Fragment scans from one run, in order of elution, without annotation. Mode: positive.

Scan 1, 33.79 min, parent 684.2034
207.009;2
221.194;3
266.889;3
281.201;6
326.872;1
341.074;41
354.998;25
401.000;1
410.371;4
411.331;3
428.429;5
428.990;100
445.141;3
493.270;1
517.687;1
576.360;3
615.816;2
628.410;1
666.688;7

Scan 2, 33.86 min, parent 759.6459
249.182;2
268.322;6
281.125;100
282.106;29
282.909;2
341.015;13
341.818;2
354.727;2
355.685;3
356.235;4
360.231;3
414.992;10
415.954;4
429.000;2
430.082;22
475.364;2
503.047;22
503.867;4
599.909;2
713.000;2
741.782;4

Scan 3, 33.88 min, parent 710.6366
409.316;3
411.371;19
437.288;100
439.364;30
441.410;4
464.455;1
465.410;4
467.454;10
493.098;4
521.679;3
540.545;1
547.182;1
549.464;35
558.818;1
575.909;1
577.524;52
642.000;2
642.866;3
657.591;3
675.595;4
693.251;14

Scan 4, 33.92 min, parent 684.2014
221.009;3
267.040;2
281.132;6
285.181;1
341.032;43
355.085;16
384.146;1
410.214;3
411.452;2
428.945;100
445.031;2
494.340;4
502.969;2
550.632;1
666.891;2

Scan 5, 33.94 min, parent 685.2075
221.131;2
266.869;3
268.102;3
284.870;2
341.087;28
342.077;38
355.156;11
356.131;15
373.274;3
385.208;2
411.268;9
428.994;55
429.973;100
439.540;10
445.954;2
509.548;3
510.865;2
523.678;5
524.972;2
551.474;5
577.060;4
577.638;2

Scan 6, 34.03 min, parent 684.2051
206.968;2
221.139;3
250.920;2
267.016;4
281.055;5
294.951;1
325.008;2
341.002;34
342.086;1
355.116;20
384.435;4
401.186;1
410.130;2
428.953;100
445.018;1
494.541;1
615.813;2
666.804;1

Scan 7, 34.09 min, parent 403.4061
112.909;4
175.222;6
203.000;3
226.946;7
241.038;8
250.921;14
256.044;6
266.904;15
277.054;7
320.958;11
329.051;7
334.838;100
336.134;6
342.893;14
343.409;8
356.957;41
368.309;9
383.105;11
385.320;23
386.243;27

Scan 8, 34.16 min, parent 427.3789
129.123;45
185.190;2
203.115;4
251.111;5
252.950;1
264.844;5
268.903;100
287.091;36
289.179;2
315.155;4
358.826;7
359.879;2
366.892;2
380.884;3
406.824;3
409.192;12
410.359;4

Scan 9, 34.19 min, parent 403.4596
175.091;1
189.178;7
226.943;7
238.870;3
251.012;5
254.953;2
258.182;2
276.909;1
317.909;2
321.130;3
328.772;4
332.818;1
333.399;3
334.943;100
340.219;3
342.890;7
345.364;1
356.987;33
366.957;3
368.324;4
385.167;25
385.985;13

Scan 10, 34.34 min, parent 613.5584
222.146;4
223.137;3
284.148;17
285.049;3
314.344;18
339.294;11
340.223;8
342.311;17
355.044;40
356.049;100
357.072;60
357.972;77
371.862;8
417.952;3
451.495;3
452.711;11
545.087;4
545.631;9
578.568;14
579.675;4
595.929;19
596.589;7

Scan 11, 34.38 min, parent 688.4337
252.048;15
344.182;5
354.952;11
356.182;5
357.219;16
429.182;5
430.134;18
430.969;100
431.979;64
433.035;38
456.818;5
506.313;14
507.286;23
528.909;7
540.600;14
580.636;6
599.727;5
620.909;6
628.364;6
642.818;8
653.322;14

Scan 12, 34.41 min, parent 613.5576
266.930;11
269.901;5
280.914;8
283.000;12
284.107;7
313.302;11
314.322;8
340.331;9
355.074;16
356.070;60
357.044;100
358.065;77
372.905;5
424.502;8
454.402;3
466.319;7
544.727;29
545.904;6
578.479;20
579.594;6
595.958;4
596.775;5

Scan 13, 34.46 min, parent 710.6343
411.334;65
411.909;2
437.387;100
439.362;37
464.455;2
465.190;9
465.724;7
467.727;2
485.228;3
493.273;2
505.091;2
521.546;9
549.523;22
551.545;1
563.818;2
577.481;63
642.628;7
664.818;1
674.951;3
693.508;18

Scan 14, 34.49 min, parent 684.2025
221.053;3
267.037;4
281.191;2
324.995;2
341.019;27
355.032;17
383.278;2
384.171;1
409.464;1
410.197;1
411.301;3
428.936;100
493.409;1
502.721;1
637.917;1
651.002;1
663.860;1
666.528;3

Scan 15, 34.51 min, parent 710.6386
411.343;64
419.237;4
436.312;4
437.363;100
439.231;43
465.501;18
467.370;7
521.402;4
533.545;3
534.864;5
549.000;2
549.605;41
551.329;15
576.455;2
577.549;53
627.769;5
642.784;5
643.778;5
675.379;9
692.992;8
693.552;8

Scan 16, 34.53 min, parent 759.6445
249.046;5
265.958;4
268.091;2
281.076;100
282.221;31
299.273;2
325.136;4
341.203;12
341.906;24
344.862;4
355.179;26
356.170;12
372.145;5
429.043;13
429.929;20
502.822;8
503.918;43
563.909;2
581.182;2
622.593;4
668.508;6
691.863;6

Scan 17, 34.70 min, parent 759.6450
221.173;9
249.000;2
268.127;5
281.107;100
282.103;54
284.053;5
299.724;8
341.159;20
342.097;7
355.194;9
356.137;7
358.677;6
429.086;9
430.048;18
503.227;5
503.974;35
675.000;3
690.455;2
691.499;4
741.724;7

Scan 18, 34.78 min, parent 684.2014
191.046;1
221.166;6
267.093;2
281.050;4
325.077;2
340.916;37
355.022;20
357.959;1
384.211;4
409.329;3
410.239;2
412.369;1
429.065;100
438.050;1
440.454;2
494.270;2
524.722;1
531.991;2
578.683;4
615.796;4
666.551;5

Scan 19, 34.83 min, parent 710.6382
229.182;1
367.364;1
411.403;48
437.256;100
439.290;30
451.496;4
465.317;8
493.182;1
547.545;1
549.417;27
551.727;1
577.523;56
579.818;1
641.792;10
642.863;22
665.545;1
693.325;10

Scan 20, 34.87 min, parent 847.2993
221.051;5
547.448;14
549.518;24
550.273;2
551.593;9
573.511;100
575.442;64
601.259;8
778.545;3
800.727;2
811.455;2
829.756;33

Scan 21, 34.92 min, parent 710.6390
411.374;66
412.134;6
437.330;100
439.408;42
451.412;5
465.728;7
467.493;10
516.727;2
519.154;3
548.963;12
549.598;12
551.589;3
577.530;31
638.636;2
642.827;13
665.286;8
675.000;2
690.503;3
693.136;4

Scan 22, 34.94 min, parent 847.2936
319.182;4
547.552;24
549.562;61
573.564;100
575.506;81
577.682;7
601.677;31
731.412;7
829.584;51

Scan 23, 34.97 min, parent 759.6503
221.226;7
265.034;8
266.273;4
267.182;4
281.214;100
282.107;91
326.051;8
340.732;15
342.143;9
355.223;7
355.962;7
429.057;35
430.321;13
502.975;21
503.941;65
576.678;6
599.867;8
630.727;3
691.600;20
728.235;9
741.226;12
742.818;3

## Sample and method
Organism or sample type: Mus musculus
Acquired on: LTQ-FT Thermo Scientific
Study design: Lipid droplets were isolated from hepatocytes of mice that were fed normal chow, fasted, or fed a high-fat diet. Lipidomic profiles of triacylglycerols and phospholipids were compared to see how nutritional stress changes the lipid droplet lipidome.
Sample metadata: method: TG positive mode LC-MS, LTQ ion trap; material: hepatocyte lipid droplets; genotype: wild type; treatment: fed high-fat diet
Data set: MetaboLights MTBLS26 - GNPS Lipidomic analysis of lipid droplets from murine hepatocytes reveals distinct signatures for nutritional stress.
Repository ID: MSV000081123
